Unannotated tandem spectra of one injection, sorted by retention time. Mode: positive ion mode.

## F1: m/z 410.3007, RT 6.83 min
313.247 (999)
251.209 (803)
138.122 (766)
154.154 (576)
184.107 (567)
178.117 (546)
410.301 (374)
221.124 (277)
150.121 (225)
309.215 (215)
250.140 (214)
314.249 (213)
365.258 (205)
206.112 (183)

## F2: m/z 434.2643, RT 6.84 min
221.124 (999)
434.264 (928)
294.146 (414)
280.131 (396)
432.248 (395)
226.082 (328)
348.226 (216)
272.183 (205)
261.120 (191)
238.083 (186)
244.094 (166)
207.108 (151)
249.119 (150)
165.060 (144)

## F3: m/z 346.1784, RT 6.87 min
232.108 (999)
346.178 (337)
233.111 (168)
186.086 (45)

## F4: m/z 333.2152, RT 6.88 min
186.144 (999)
140.137 (476)
234.145 (318)
188.139 (269)
120.075 (163)
187.147 (126)
174.122 (124)
220.128 (54)
141.141 (53)
130.080 (52)
235.148 (48)
307.199 (42)
189.141 (39)
158.148 (23)

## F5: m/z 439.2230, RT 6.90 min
255.109 (999)
274.156 (763)
437.279 (404)
280.130 (397)
355.200 (380)
437.244 (329)
439.218 (224)
178.118 (208)
188.066 (203)
226.082 (179)
188.139 (168)
291.168 (157)
343.200 (154)
245.162 (153)

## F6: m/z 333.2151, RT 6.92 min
186.144 (999)
140.138 (450)
187.147 (119)
174.123 (92)
120.075 (73)
141.140 (58)
130.080 (55)
220.129 (25)

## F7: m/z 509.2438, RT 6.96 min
509.244 (999)
232.108 (660)
264.120 (478)
254.151 (288)
388.258 (285)
348.158 (279)
506.303 (233)
228.098 (232)
447.227 (222)
345.157 (220)
230.134 (216)
154.117 (199)
496.283 (180)
268.296 (179)

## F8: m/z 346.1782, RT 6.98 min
232.108 (999)
346.178 (955)
233.111 (163)
198.086 (22)

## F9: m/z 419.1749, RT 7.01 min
232.108 (999)
210.087 (551)
188.066 (548)
261.156 (434)
275.173 (346)
309.157 (230)
233.113 (209)
289.151 (177)
146.055 (163)
182.091 (161)
228.098 (160)
357.158 (152)
164.101 (132)
264.156 (121)

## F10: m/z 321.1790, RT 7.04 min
279.131 (999)
293.184 (631)
165.060 (319)
261.120 (298)
247.177 (253)
321.178 (251)
164.052 (243)
280.135 (159)
207.108 (135)
166.117 (131)
134.091 (130)
205.129 (117)
294.187 (103)
233.124 (88)

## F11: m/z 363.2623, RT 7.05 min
189.134 (999)
175.117 (713)
277.188 (443)
231.181 (404)
235.140 (309)
360.194 (266)
202.081 (170)
156.075 (168)
212.139 (165)
221.124 (144)
290.152 (143)
190.137 (140)
184.071 (128)
291.203 (124)

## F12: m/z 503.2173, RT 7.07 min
503.218 (999)
500.219 (424)
500.274 (262)
501.228 (213)
388.258 (199)
501.277 (145)
499.265 (103)
500.307 (94)
422.242 (59)
245.182 (41)
377.206 (40)
279.167 (30)
482.267 (27)
263.136 (27)

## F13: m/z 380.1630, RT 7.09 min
232.108 (999)
380.163 (994)
233.111 (166)
131.043 (53)

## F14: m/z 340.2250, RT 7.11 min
340.225 (999)
226.155 (415)
227.158 (71)
310.178 (65)
196.107 (50)
154.117 (30)
311.182 (23)
178.117 (20)
236.125 (16)
249.063 (13)
192.133 (12)
252.171 (11)
197.112 (11)
240.227 (11)

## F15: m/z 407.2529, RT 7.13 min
221.124 (999)
248.161 (650)
291.204 (352)
247.141 (310)
154.154 (295)
188.065 (289)
188.138 (265)
164.052 (207)
325.190 (206)
245.197 (199)
165.058 (185)
146.091 (184)
404.169 (173)
189.133 (164)

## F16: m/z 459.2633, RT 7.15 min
232.108 (999)
459.264 (875)
233.111 (189)
413.257 (73)
300.156 (47)
243.130 (35)
246.124 (34)
127.033 (25)
457.248 (25)

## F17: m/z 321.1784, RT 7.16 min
279.131 (999)
293.183 (561)
219.170 (339)
261.120 (333)
165.060 (290)
247.177 (234)
321.178 (222)
164.053 (194)
210.111 (183)
280.134 (160)
134.090 (122)
294.186 (120)
207.108 (111)
205.129 (81)

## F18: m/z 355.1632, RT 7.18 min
313.116 (999)
327.168 (934)
353.200 (633)
207.108 (508)
165.060 (436)
355.163 (339)
281.161 (251)
208.108 (236)
295.106 (225)
328.171 (204)
314.119 (175)
254.115 (150)
200.123 (128)
309.137 (122)

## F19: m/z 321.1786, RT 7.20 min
279.131 (999)
293.184 (622)
261.120 (355)
165.060 (299)
321.179 (245)
247.177 (229)
164.053 (225)
219.170 (189)
210.110 (155)
280.134 (141)
164.102 (135)
134.090 (117)
205.129 (112)
207.108 (111)

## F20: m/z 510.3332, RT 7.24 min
390.274 (999)
391.278 (243)
231.181 (158)
334.210 (114)
245.198 (112)
232.108 (101)
424.258 (70)
482.265 (58)
496.281 (54)
306.215 (48)
422.243 (47)
348.226 (36)
232.185 (32)
392.280 (31)

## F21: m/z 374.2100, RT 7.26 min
374.210 (999)
226.155 (435)
227.158 (77)
189.134 (74)
245.198 (29)
344.162 (28)
283.154 (26)
291.204 (20)
131.043 (18)
235.140 (18)
196.107 (13)
239.163 (11)
214.118 (10)
254.115 (10)

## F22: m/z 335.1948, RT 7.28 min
307.199 (999)
335.194 (446)
148.106 (286)
221.124 (241)
279.131 (215)
261.193 (206)
235.140 (180)
176.102 (180)
308.203 (180)
186.144 (168)
188.138 (151)
234.145 (138)
193.129 (135)
178.117 (134)

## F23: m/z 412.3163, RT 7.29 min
189.133 (999)
154.153 (505)
245.197 (444)
235.140 (387)
291.204 (359)
267.240 (246)
325.188 (163)
190.137 (142)
176.125 (136)
207.144 (126)
223.118 (103)
289.188 (90)
253.224 (79)
279.182 (71)

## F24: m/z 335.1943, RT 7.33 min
307.199 (999)
335.194 (427)
148.106 (269)
261.193 (227)
279.131 (195)
176.102 (193)
221.124 (192)
308.203 (180)
235.140 (172)
165.061 (124)
193.129 (119)
178.117 (111)
166.117 (92)
175.118 (90)

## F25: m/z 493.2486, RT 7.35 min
493.249 (999)
232.108 (308)
221.124 (116)
447.243 (83)
404.289 (67)
336.178 (62)
261.120 (61)
233.111 (60)
305.184 (51)
490.304 (43)
245.198 (41)
332.183 (37)
300.157 (37)
265.167 (33)

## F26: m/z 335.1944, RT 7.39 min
307.199 (999)
335.195 (468)
234.145 (340)
188.138 (293)
148.106 (291)
279.131 (223)
221.124 (217)
261.193 (209)
235.141 (191)
308.202 (186)
176.102 (179)
193.129 (124)
165.060 (122)
178.117 (103)

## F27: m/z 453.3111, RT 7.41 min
453.311 (999)
226.155 (337)
294.146 (306)
309.157 (137)
238.082 (119)
407.305 (95)
174.123 (90)
295.149 (64)
226.082 (64)
227.158 (51)
333.216 (51)
269.126 (48)
451.258 (47)
274.118 (46)

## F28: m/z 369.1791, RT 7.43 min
341.184 (999)
369.180 (588)
221.124 (545)
342.188 (249)
313.116 (231)
212.103 (168)
295.178 (141)
148.106 (138)
165.061 (136)
176.101 (122)
193.129 (118)
269.126 (117)
222.126 (92)
323.173 (84)

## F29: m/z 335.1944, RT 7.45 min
307.199 (999)
335.195 (469)
148.106 (283)
221.125 (230)
178.117 (222)
279.131 (204)
261.193 (203)
176.102 (177)
308.203 (174)
220.129 (162)
235.140 (159)
165.060 (158)
174.122 (145)
193.129 (143)

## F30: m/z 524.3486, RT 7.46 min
404.290 (999)
245.197 (259)
405.293 (254)
348.227 (131)
438.274 (73)
320.231 (40)
246.201 (36)
406.296 (36)
291.204 (33)
279.182 (32)
277.167 (26)
349.230 (24)
436.259 (23)

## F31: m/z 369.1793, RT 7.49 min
341.184 (999)
369.179 (604)
221.124 (564)
222.124 (343)
268.130 (329)
342.187 (235)
254.114 (228)
313.116 (213)
208.108 (202)
148.106 (182)
210.087 (173)
295.178 (159)
176.102 (150)
269.128 (140)

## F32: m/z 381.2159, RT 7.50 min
268.130 (999)
222.123 (634)
269.133 (181)
188.138 (112)
223.127 (94)
130.059 (73)
120.075 (70)
205.097 (55)
379.236 (50)
189.136 (31)
339.169 (30)
131.065 (25)
164.102 (24)
220.109 (20)

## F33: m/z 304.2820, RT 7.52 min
256.261 (999)
204.134 (252)
186.086 (246)
257.263 (110)
148.069 (108)
182.090 (106)
210.086 (103)
158.091 (96)
301.261 (96)
304.282 (78)
118.081 (76)
167.055 (74)
234.124 (70)
162.049 (67)

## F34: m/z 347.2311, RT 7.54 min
200.160 (999)
154.153 (375)
201.163 (120)
155.157 (39)
120.075 (39)
188.138 (32)

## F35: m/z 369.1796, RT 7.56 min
341.184 (999)
369.180 (630)
221.124 (531)
313.116 (245)
342.187 (209)
148.106 (190)
165.060 (147)
295.177 (141)
176.102 (134)
269.125 (119)
222.058 (106)
193.128 (98)
222.127 (73)
166.117 (71)

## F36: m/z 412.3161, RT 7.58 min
154.153 (999)
267.240 (515)
253.224 (167)
140.137 (115)
155.157 (102)
268.244 (101)
299.230 (67)
182.092 (56)
279.131 (55)
250.119 (54)
242.113 (45)
256.129 (37)
313.246 (37)
197.159 (35)

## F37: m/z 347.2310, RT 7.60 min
200.160 (999)
154.153 (396)
201.163 (119)
120.075 (47)
155.157 (46)
188.138 (31)

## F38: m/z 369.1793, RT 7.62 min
341.184 (999)
369.180 (677)
221.124 (554)
313.116 (398)
342.187 (261)
222.059 (244)
148.106 (170)
165.061 (165)
295.177 (158)
176.102 (125)
269.125 (118)
250.128 (110)
295.105 (90)
255.110 (79)

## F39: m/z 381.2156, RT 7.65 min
234.145 (999)
188.138 (515)
235.148 (149)
189.142 (62)
120.075 (47)
378.220 (39)
268.131 (31)
222.123 (21)

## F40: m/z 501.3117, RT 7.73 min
501.312 (999)
499.260 (514)
288.172 (214)
188.123 (132)
274.156 (99)
385.190 (50)
287.194 (47)
455.305 (44)
498.260 (33)
228.098 (29)
275.159 (26)
289.183 (21)
341.185 (20)
261.120 (19)

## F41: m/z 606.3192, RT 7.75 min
447.228 (999)
378.156 (519)
448.230 (304)
606.319 (186)
379.161 (154)
319.142 (128)
429.216 (68)
449.233 (40)
385.189 (36)
604.304 (34)
430.220 (30)
380.164 (27)
362.138 (27)
373.153 (25)

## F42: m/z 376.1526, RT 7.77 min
330.147 (999)
209.079 (880)
318.147 (509)
181.084 (503)
284.141 (472)
263.151 (429)
210.086 (427)
272.141 (378)
312.136 (361)
182.090 (344)
144.075 (342)
331.150 (331)
165.065 (326)
234.145 (318)

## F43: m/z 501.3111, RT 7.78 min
501.312 (999)
289.188 (240)
274.156 (171)
499.259 (113)
309.158 (102)
228.098 (59)
288.171 (59)
455.304 (56)
261.193 (53)
176.102 (52)
341.184 (51)
290.191 (49)
275.159 (37)
204.097 (36)

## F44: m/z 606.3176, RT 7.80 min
447.227 (999)
378.156 (351)
448.231 (265)
606.318 (202)
319.141 (109)
379.162 (99)
429.216 (74)
449.235 (53)
603.333 (47)
517.375 (42)
604.303 (42)
369.180 (40)
284.159 (39)
320.145 (39)

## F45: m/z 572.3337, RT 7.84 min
413.243 (999)
344.171 (384)
414.246 (263)
572.334 (182)
345.175 (94)
216.085 (64)
395.233 (63)
288.107 (62)
285.157 (40)
298.141 (38)
415.249 (36)
280.166 (32)
314.172 (28)
228.097 (24)

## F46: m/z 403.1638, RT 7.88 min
357.158 (999)
403.164 (441)
210.087 (267)
358.161 (250)
238.082 (113)
329.163 (101)
375.169 (89)
291.168 (78)
385.154 (66)
182.092 (51)
333.179 (50)
211.091 (47)
319.163 (45)
359.165 (31)

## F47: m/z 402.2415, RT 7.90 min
402.242 (999)
210.087 (469)
247.177 (183)
182.091 (123)
288.171 (120)
358.178 (95)
222.124 (83)
211.090 (70)
357.158 (64)
329.163 (46)
245.161 (46)
240.135 (38)
238.082 (34)
291.167 (32)

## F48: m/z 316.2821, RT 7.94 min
255.228 (999)
256.231 (172)
184.071 (42)
219.169 (28)
147.111 (26)
257.235 (23)
135.110 (22)
194.113 (21)

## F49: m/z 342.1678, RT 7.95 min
242.208 (999)
240.228 (661)
209.079 (593)
210.086 (569)
296.161 (565)
182.090 (533)
196.201 (395)
194.091 (366)
250.154 (331)
181.082 (330)
284.160 (281)
243.211 (277)
165.064 (273)
200.160 (259)

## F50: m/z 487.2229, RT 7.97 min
219.109 (999)
328.131 (773)
487.224 (769)
228.134 (564)
294.146 (270)
412.224 (232)
332.183 (224)
483.269 (218)
441.215 (215)
191.113 (183)
170.112 (166)
226.081 (164)
309.156 (164)
341.189 (159)

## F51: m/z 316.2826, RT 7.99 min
255.229 (999)
184.070 (321)
194.113 (214)
133.095 (142)
147.111 (140)
170.113 (139)
256.232 (137)
161.127 (131)
123.111 (125)
219.170 (122)
198.109 (114)
135.110 (94)
121.096 (94)
138.049 (90)

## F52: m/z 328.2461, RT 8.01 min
165.122 (999)
181.117 (577)
153.122 (423)
135.111 (378)
170.091 (370)
277.213 (344)
179.138 (246)
163.107 (224)
121.096 (200)
151.106 (196)
133.095 (195)
123.074 (174)
147.111 (149)
168.076 (147)

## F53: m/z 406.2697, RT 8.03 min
261.193 (999)
247.177 (548)
406.269 (348)
262.196 (155)
205.129 (108)
248.181 (107)
191.113 (67)
216.061 (64)
307.199 (63)
357.216 (62)
344.184 (44)
172.070 (43)
289.151 (31)
246.146 (30)

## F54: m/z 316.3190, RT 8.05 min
316.319 (999)
298.308 (289)
299.311 (59)
272.292 (57)
254.280 (21)
255.229 (17)
273.296 (11)
300.315 (6)
219.170 (6)

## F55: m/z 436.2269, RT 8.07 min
436.226 (999)
288.172 (159)
289.184 (52)
392.163 (49)
275.173 (47)
336.193 (28)
247.176 (20)
393.167 (14)
290.189 (12)
260.114 (12)
276.176 (11)
316.178 (9)
337.197 (9)
162.086 (8)

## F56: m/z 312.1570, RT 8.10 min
182.091 (999)
210.087 (642)
228.098 (243)
165.064 (191)
183.094 (140)
180.076 (117)
211.090 (103)
211.046 (81)
167.066 (73)
298.307 (67)
229.102 (34)
166.068 (28)
195.051 (27)
181.082 (25)

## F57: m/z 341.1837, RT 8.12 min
341.184 (999)
323.173 (411)
155.101 (388)
177.110 (350)
159.099 (224)
295.178 (179)
281.126 (173)
232.128 (154)
240.228 (108)
285.120 (106)
324.176 (96)
172.128 (90)
226.082 (88)
338.264 (83)

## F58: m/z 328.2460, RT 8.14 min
284.292 (999)
182.091 (272)
210.086 (162)
212.102 (154)
179.138 (78)
285.295 (72)
228.098 (61)
165.065 (52)
314.303 (37)
183.094 (36)
180.075 (36)
170.091 (36)
121.095 (27)
149.091 (25)

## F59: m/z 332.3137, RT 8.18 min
284.292 (999)
307.199 (628)
221.124 (386)
165.061 (294)
293.147 (285)
285.295 (228)
279.131 (197)
182.091 (193)
212.103 (183)
210.087 (165)
261.193 (165)
193.128 (155)
176.101 (150)
332.313 (142)

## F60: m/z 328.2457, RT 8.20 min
284.292 (999)
212.103 (476)
182.092 (334)
179.137 (291)
210.087 (254)
170.091 (245)
200.139 (222)
325.188 (156)
205.129 (135)
121.096 (124)
151.106 (118)
135.110 (116)
145.095 (111)
158.112 (103)

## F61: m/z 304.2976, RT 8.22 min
212.233 (999)
304.298 (168)
213.236 (136)
156.075 (23)
212.138 (22)

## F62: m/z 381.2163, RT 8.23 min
234.145 (999)
188.138 (498)
235.147 (282)
224.160 (125)
222.181 (109)
220.165 (78)
120.075 (75)
178.081 (69)
332.216 (68)
281.124 (64)
222.124 (63)
206.149 (59)
240.192 (58)
189.142 (58)

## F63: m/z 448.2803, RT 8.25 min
289.188 (999)
448.281 (420)
221.124 (341)
261.120 (204)
188.138 (203)
290.191 (191)
176.101 (113)
204.097 (74)
235.139 (74)
317.183 (55)
189.140 (49)
261.194 (45)
186.086 (36)
301.225 (36)

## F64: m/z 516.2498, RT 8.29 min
516.249 (999)
255.109 (311)
323.173 (185)
357.158 (112)
164.052 (89)
210.086 (88)
355.235 (66)
256.113 (54)
385.153 (54)
324.176 (53)
425.195 (43)
286.165 (33)
403.164 (32)
470.242 (30)

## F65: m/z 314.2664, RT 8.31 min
159.015 (999)
237.098 (686)
255.228 (666)
147.110 (619)
240.265 (500)
219.169 (493)
214.082 (483)
159.111 (470)
183.086 (459)
211.082 (446)
155.101 (440)
197.056 (435)
119.080 (434)
149.090 (426)

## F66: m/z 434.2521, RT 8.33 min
332.183 (999)
172.070 (628)
240.134 (539)
228.134 (500)
246.108 (203)
333.186 (177)
228.097 (169)
242.150 (158)
264.119 (116)
197.055 (111)
184.071 (105)
241.138 (94)
286.140 (93)
229.137 (90)

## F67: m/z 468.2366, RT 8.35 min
262.119 (999)
352.189 (632)
366.168 (595)
323.173 (392)
274.119 (382)
309.157 (249)
188.138 (232)
277.214 (193)
347.229 (177)
263.122 (175)
210.087 (174)
353.192 (161)
367.170 (154)
246.108 (147)

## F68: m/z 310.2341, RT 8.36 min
159.015 (999)
193.118 (652)
247.201 (636)
307.198 (329)
275.196 (316)
179.139 (293)
149.090 (292)
135.110 (282)
149.127 (280)
145.095 (275)
206.110 (228)
183.133 (225)
133.094 (219)
261.192 (219)

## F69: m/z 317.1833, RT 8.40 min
314.283 (999)
236.102 (465)
255.228 (406)
149.127 (333)
219.170 (279)
121.095 (276)
159.111 (266)
315.286 (264)
148.106 (260)
213.097 (254)
214.082 (242)
149.089 (227)
261.215 (226)
153.122 (224)

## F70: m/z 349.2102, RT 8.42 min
321.215 (999)
349.210 (841)
194.185 (624)
235.140 (376)
148.106 (279)
247.139 (260)
293.147 (243)
322.218 (221)
275.209 (213)
246.132 (209)
179.077 (148)
210.087 (147)
249.156 (146)
203.148 (118)

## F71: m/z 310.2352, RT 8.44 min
247.202 (999)
167.055 (746)
165.122 (449)
181.117 (394)
163.106 (389)
179.102 (296)
165.085 (273)
275.198 (263)
169.117 (249)
149.091 (196)
293.208 (185)
159.015 (184)
119.079 (178)
185.065 (174)

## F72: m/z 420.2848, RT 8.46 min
261.193 (999)
420.285 (330)
262.196 (186)
205.129 (85)
417.180 (66)
307.199 (53)
293.147 (43)
219.145 (39)
389.186 (37)
269.126 (32)
296.112 (26)
224.160 (25)
178.069 (24)

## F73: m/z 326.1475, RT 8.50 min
280.141 (999)
326.147 (813)
227.171 (426)
263.234 (372)
245.223 (293)
280.261 (264)
281.145 (202)
277.213 (167)
213.155 (148)
294.239 (111)
264.237 (87)
200.123 (75)
305.125 (62)
156.096 (59)

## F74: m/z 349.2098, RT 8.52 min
349.210 (999)
329.321 (122)
311.310 (117)
304.188 (58)
312.313 (32)
321.215 (32)
330.324 (24)
293.146 (18)
236.121 (14)
347.196 (13)
248.124 (12)
281.265 (12)
305.191 (10)
264.238 (10)

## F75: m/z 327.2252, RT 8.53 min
167.055 (999)
181.165 (552)
280.141 (507)
195.050 (442)
227.170 (412)
185.066 (336)
212.077 (203)
168.058 (201)
133.095 (190)
262.130 (177)
213.061 (145)
196.092 (113)
182.168 (96)
128.101 (96)

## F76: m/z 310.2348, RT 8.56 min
247.202 (999)
248.206 (217)
149.090 (208)
179.137 (143)
275.198 (64)
145.096 (64)
163.106 (58)
169.116 (55)
131.080 (48)
191.102 (46)
147.111 (39)
195.134 (38)
135.110 (36)
121.096 (34)

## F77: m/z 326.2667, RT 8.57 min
227.171 (999)
181.165 (929)
147.112 (443)
167.055 (422)
133.095 (372)
196.092 (294)
247.201 (294)
280.139 (236)
282.277 (233)
161.127 (227)
135.110 (204)
183.107 (202)
151.106 (176)
168.076 (176)

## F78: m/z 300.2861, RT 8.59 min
298.344 (999)
300.286 (525)
167.056 (278)
172.856 (237)
186.216 (224)
212.234 (168)
251.113 (150)
283.260 (128)
158.184 (103)
183.859 (95)
198.088 (88)
121.095 (85)
180.862 (83)
182.090 (83)

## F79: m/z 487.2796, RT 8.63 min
324.176 (999)
367.199 (648)
328.188 (487)
387.227 (478)
242.151 (459)
323.174 (427)
325.180 (391)
342.204 (387)
228.135 (368)
176.102 (333)
244.093 (329)
295.177 (310)
170.112 (282)
296.163 (265)

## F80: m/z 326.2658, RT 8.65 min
181.165 (999)
227.171 (622)
230.092 (309)
164.138 (296)
179.138 (225)
163.143 (187)
147.111 (184)
126.122 (177)
121.095 (172)
251.114 (163)
161.127 (155)
133.096 (154)
155.101 (142)
151.106 (132)

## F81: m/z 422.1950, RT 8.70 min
322.141 (999)
302.115 (878)
276.136 (710)
277.224 (676)
262.176 (654)
164.137 (639)
264.192 (461)
293.147 (387)
320.128 (374)
380.209 (341)
321.133 (337)
261.193 (329)
230.078 (286)
420.289 (285)

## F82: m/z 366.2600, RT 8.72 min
320.254 (999)
321.258 (252)
208.165 (217)
226.155 (213)
268.259 (105)
324.325 (82)
366.259 (70)
194.112 (67)
263.079 (53)
222.182 (51)
227.160 (47)
321.215 (47)
147.050 (43)
253.995 (42)

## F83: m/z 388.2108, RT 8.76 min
288.156 (999)
242.150 (755)
186.086 (752)
240.098 (530)
230.077 (490)
268.131 (470)
231.084 (445)
246.146 (418)
173.078 (409)
245.224 (402)
384.199 (359)
286.140 (330)
357.205 (327)
198.124 (326)

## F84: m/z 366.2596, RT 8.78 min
320.254 (999)
321.257 (246)
366.258 (127)
324.323 (83)
182.091 (73)
310.309 (60)
268.261 (48)
178.958 (44)
180.975 (42)
182.954 (42)
222.181 (40)
228.098 (39)
309.275 (39)
210.086 (39)

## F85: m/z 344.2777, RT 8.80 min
283.260 (999)
245.223 (781)
263.233 (516)
161.127 (480)
147.111 (460)
175.143 (435)
133.095 (347)
123.111 (340)
293.146 (323)
240.228 (280)
135.110 (278)
155.137 (274)
321.216 (249)
246.226 (231)

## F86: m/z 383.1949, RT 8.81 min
355.200 (999)
383.195 (868)
283.260 (736)
327.132 (497)
206.064 (381)
235.140 (279)
233.124 (245)
236.075 (236)
356.203 (214)
262.128 (197)
182.091 (180)
323.173 (165)
309.193 (144)
179.076 (131)

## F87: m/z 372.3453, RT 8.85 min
283.260 (999)
284.263 (210)
212.139 (151)
229.166 (72)
144.075 (67)
227.171 (45)
174.122 (34)
246.124 (34)
292.131 (33)
258.145 (25)
213.142 (25)
285.267 (20)

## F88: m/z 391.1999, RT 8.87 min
268.130 (999)
288.157 (743)
231.084 (615)
242.150 (553)
230.077 (552)
186.086 (507)
173.078 (463)
276.193 (294)
286.141 (273)
212.067 (259)
236.197 (257)
284.263 (230)
333.123 (229)
243.151 (190)

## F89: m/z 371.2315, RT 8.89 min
283.260 (999)
212.139 (929)
226.155 (315)
284.264 (165)
213.143 (129)
158.091 (127)
144.075 (99)
170.091 (78)
157.083 (72)
156.075 (67)
227.161 (53)
324.324 (40)
208.201 (37)
268.262 (28)

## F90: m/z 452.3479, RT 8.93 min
237.192 (999)
355.293 (531)
138.122 (511)
452.348 (475)
296.164 (448)
240.156 (383)
235.140 (278)
254.173 (243)
263.173 (199)
449.283 (171)
222.143 (165)
256.224 (164)
238.196 (159)
296.218 (154)

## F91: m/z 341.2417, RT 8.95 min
227.171 (999)
181.165 (919)
195.180 (902)
241.188 (401)
224.160 (204)
283.260 (176)
182.168 (153)
228.174 (147)
140.137 (139)
235.082 (134)
196.184 (133)
268.296 (131)
236.086 (129)
112.106 (122)

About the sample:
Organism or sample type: Aspergillus fumigatus
MS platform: impact II
Study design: Aspergillus fumigatus CBS144.89 was grown in three different media (AF6, YPD and EG:JM). The design compares metabolite profiles across media.
Medium: YPD
Strain: CBS144.89
Study: Aspergillus fumigatus CBS144.89 in different media
Repository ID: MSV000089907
